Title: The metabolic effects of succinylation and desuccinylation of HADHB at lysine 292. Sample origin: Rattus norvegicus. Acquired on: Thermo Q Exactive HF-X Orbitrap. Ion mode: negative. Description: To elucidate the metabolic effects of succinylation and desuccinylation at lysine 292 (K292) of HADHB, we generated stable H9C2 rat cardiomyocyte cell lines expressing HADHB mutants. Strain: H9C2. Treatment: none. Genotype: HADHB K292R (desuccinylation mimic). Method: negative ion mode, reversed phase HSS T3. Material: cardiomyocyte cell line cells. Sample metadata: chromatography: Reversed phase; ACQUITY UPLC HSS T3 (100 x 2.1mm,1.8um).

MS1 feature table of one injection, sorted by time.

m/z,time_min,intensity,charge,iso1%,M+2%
201.1126,2.56,4.2e5,-,-,-
187.0139,2.57,4.2e6,-,-,-
249.0139,2.57,2.6e6,-,-,-
189.0108,2.57,1.5e6,-,-,-
164.8351,2.57,1.0e6,-,-,-
123.0077,2.57,8.7e5,-,-,-
170.0445,2.57,5.9e5,-,-,-
144.0443,2.57,4.6e5,-,-,-
146.9647,2.57,4.4e5,-,-,-
122.0237,2.58,1.4e6,-,-,-
85.0283,2.58,1.2e6,-,-,-
129.4396,2.58,9.9e5,-,-,-
128.6714,2.58,9.9e5,-,-,-
127.0503,2.58,7.8e5,-,-,-
111.0439,2.58,7.8e5,-,-,-
227.0304,2.58,6.4e5,-,-,-
327.9343,2.58,6.1e5,-,-,-
209.9893,2.58,5.9e5,-,-,-
100.0392,2.58,4.8e5,-,-,-
136.0336,2.58,4.5e5,-,-,-
160.8413,2.59,3.3e6,-,-,-
434.1312,2.59,2.2e6,-,-,-
281.1006,2.59,9.6e5,-,-,-
214.8833,2.59,9.0e5,-,-,-
197.8075,2.59,8.8e5,-,-,-
576.9136,2.59,7.5e5,-,-,-
110.0350,2.59,5.8e5,-,-,-
155.0337,2.59,5.4e5,-,-,-
618.9217,2.59,5.4e5,-,-,-
607.2931,2.61,1.8e6,-,-,-
390.5616,2.61,1.8e6,2,39,-
153.0218,2.61,1.1e6,-,-,-
276.8837,2.61,6.1e5,-,-,-
257.2390,2.61,5.4e5,-,-,-
782.1328,2.61,5.4e5,-,-,-
260.9760,2.62,1.8e6,-,-,-
426.1446,2.62,1.2e6,-,-,-
309.0303,2.62,6.0e5,-,-,-
298.9304,2.62,5.7e5,-,-,-
170.9011,2.62,5.1e5,-,-,-
181.9466,2.62,4.7e5,-,-,-
154.9182,2.62,4.7e5,-,-,-
167.0340,2.62,4.6e5,-,-,-
296.0819,2.63,4.9e6,1,13,-
394.0576,2.63,1.7e6,-,-,-
273.0548,2.63,8.6e5,-,-,-
302.5328,2.63,8.5e5,-,-,-
359.0775,2.65,7.7e5,-,-,-
386.1131,2.65,7.3e5,-,-,-
258.9132,2.65,6.1e5,-,-,-
576.9062,2.65,5.7e5,-,-,-
611.1441,2.65,4.2e5,-,-,-
577.2789,2.66,2.8e6,1,32,-
282.9563,2.66,7.4e5,-,-,-
344.1813,2.66,7.3e5,-,-,-
309.4578,2.66,5.6e5,-,-,-
107.0352,2.66,5.4e5,-,-,-
316.1881,2.67,8.6e5,-,-,-
208.9824,2.67,8.5e5,-,-,-
236.9308,2.67,7.8e5,-,-,-
152.8827,2.67,4.9e5,-,-,-
223.0181,2.68,2.9e6,-,-,-
188.0921,2.68,1.5e6,-,-,-
186.8645,2.68,5.5e5,-,-,-
314.9785,2.68,5.1e5,-,-,-
166.0220,2.70,7.3e5,-,-,-
198.9747,2.70,6.9e5,-,-,-
141.0289,2.70,6.3e5,-,-,-
186.8827,2.70,4.8e5,-,-,-
219.1075,2.71,1.1e6,-,-,-
84.0080,2.71,9.6e5,-,-,-
195.8100,2.71,8.5e5,-,-,-
240.4843,2.71,5.2e5,-,-,-
136.0508,2.71,5.1e5,-,-,-
85.0031,2.71,4.3e5,-,-,-
338.9871,2.71,4.2e5,-,-,-
89.0298,2.71,4.1e5,-,-,-
106.0400,2.72,4.2e6,-,-,-
138.0553,2.72,1.3e6,-,-,-
82.0287,2.72,8.0e5,-,-,-
91.0289,2.72,7.8e5,-,-,-
107.0240,2.72,6.7e5,-,-,-
113.0345,2.72,6.6e5,-,-,-
143.0203,2.72,5.6e5,-,-,-
148.0507,2.72,5.1e5,-,-,-
171.0116,2.73,1.1e6,-,-,-
793.2992,2.73,5.2e5,-,-,-
233.9775,2.73,4.6e5,-,-,-
403.5546,2.75,5.7e6,1,13,-
771.3161,2.75,3.2e6,1,42,-
385.1535,2.75,1.1e6,2,65,-
294.4803,2.75,5.8e5,-,-,-
648.3191,2.75,5.0e5,-,-,-
125.0961,2.75,4.6e5,-,-,-
454.5719,2.76,1.6e6,-,-,-
124.0394,2.76,1.4e6,-,-,-
422.1068,2.76,6.4e5,-,-,-
240.0804,2.76,4.9e5,-,-,-
215.1983,2.76,4.8e5,-,-,-
115.0582,2.77,5.1e5,-,-,-
